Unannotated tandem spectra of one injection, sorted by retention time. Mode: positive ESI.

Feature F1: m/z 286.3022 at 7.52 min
#m/z,Abund
284.333,100
284.294,83
220.938,39
268.301,37
199.010,28
153.130,26
119.082,25
171.114,24
216.198,24
223.904,23
198.987,21
187.141,19
269.311,19

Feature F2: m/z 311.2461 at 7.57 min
#m/z,Abund
288.937,100
143.144,97
309.128,95
233.125,85
230.891,83
270.913,82
222.153,80
266.923,76
291.069,73
173.112,70
158.963,67
177.181,67
250.939,67
309.288,65
248.891,61
139.037,59
203.178,58
248.973,56
217.068,53
243.107,53
263.115,53
295.202,48

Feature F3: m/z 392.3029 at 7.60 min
#m/z,Abund
221.174,100
374.303,95
236.164,73
250.182,58
222.180,56
220.165,52
390.276,50
238.174,34
264.199,30
375.302,27
237.160,26
150.084,26
164.108,25
281.242,21
249.208,21
192.136,21
290.209,21
276.189,20
251.181,18
125.136,17
257.106,17
377.318,17

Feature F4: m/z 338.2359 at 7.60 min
#m/z,Abund
336.327,100
319.272,32
137.129,24
235.137,24
299.107,24
321.161,24
158.995,24
136.116,23
293.891,23
321.302,23
280.244,23
209.114,22
313.161,22
336.237,22
255.249,21
168.006,20
202.048,20
147.114,20

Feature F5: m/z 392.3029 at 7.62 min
#m/z,Abund
221.176,100
374.301,63
250.179,57
220.167,38
375.306,30
222.179,27
236.163,25
276.192,16
150.087,15
238.177,13
290.205,12
136.073,11
262.178,11
178.120,10
151.097,10
192.136,10
251.182,10
390.266,9
253.164,9
164.107,9
193.140,9
237.164,8

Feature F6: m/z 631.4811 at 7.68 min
#m/z,Abund
262.176,100
392.311,54
263.178,23
393.318,9
224.112,8
250.184,8
374.366,7
277.134,6
264.178,6
347.189,6
512.839,6
394.330,5
391.235,5
433.348,5
362.921,5
364.223,5
263.127,5
379.017,5
499.063,5
555.843,5
392.945,5
588.312,5

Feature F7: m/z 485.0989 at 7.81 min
#m/z,Abund
482.312,100
373.212,97
223.112,82
390.872,82
270.979,79
482.793,79
482.656,68
226.949,66
483.318,64
367.367,62
214.178,59
288.910,59
306.871,59
319.106,59
447.074,56
351.240,55
243.097,53
467.821,53
220.930,51
438.830,51
278.893,49
280.838,49

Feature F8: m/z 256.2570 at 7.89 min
#m/z,Abund
232.928,100
189.165,97
131.127,95
188.985,90
226.985,87
245.072,87
223.955,81
234.939,81
116.104,79
203.130,79
241.267,77
111.114,76
123.114,76
231.059,76
240.261,76
161.128,74
214.222,73
214.918,73
211.064,71
167.934,68
169.970,68
119.084,63

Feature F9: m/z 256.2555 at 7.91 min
#m/z,Abund
165.058,100
135.123,97
161.133,88
102.091,80
175.026,80
191.176,75
89.073,72
127.976,72
254.176,72
147.117,69
109.097,68
147.062,68
240.270,66
123.117,63
139.999,63
167.082,63
213.922,63
178.985,62
237.210,62
198.923,60
214.000,55
227.055,55

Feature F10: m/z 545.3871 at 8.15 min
#m/z,Abund
261.069,100
331.045,100
261.108,96
440.024,96
464.813,96
540.050,96
542.764,96
326.304,94
229.997,92
398.818,90
344.950,88
341.873,84
202.892,82
480.787,80
511.810,80
353.268,78
412.852,78
263.115,76
263.177,76
288.927,76
299.111,76
434.891,76

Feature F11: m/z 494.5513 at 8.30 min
#m/z,Abund
288.922,100
424.890,35
481.726,31
272.098,30
354.887,28
331.905,27
242.285,24
226.950,22
425.131,22
148.002,22
385.282,22
392.859,22
158.966,21
175.047,21
400.084,21
290.929,21
132.084,20
358.160,20
470.189,20
169.095,20
276.886,20
286.867,20

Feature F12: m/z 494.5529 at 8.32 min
#m/z,Abund
288.920,100
202.098,50
226.947,48
227.957,40
471.184,40
238.148,37
430.923,37
220.929,37
292.908,37
357.906,37
424.883,36
237.215,35
267.058,35
289.926,34
314.081,34
479.351,34
124.081,34
384.195,34
329.879,33
200.946,31
384.168,30
315.893,30

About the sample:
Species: Cyanobacteria
Instrument: maXis
Preparation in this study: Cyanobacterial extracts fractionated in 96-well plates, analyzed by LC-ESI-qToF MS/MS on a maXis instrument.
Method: LC-ESI-qToF MS/MS, maXis
Project: Cyanobacteria
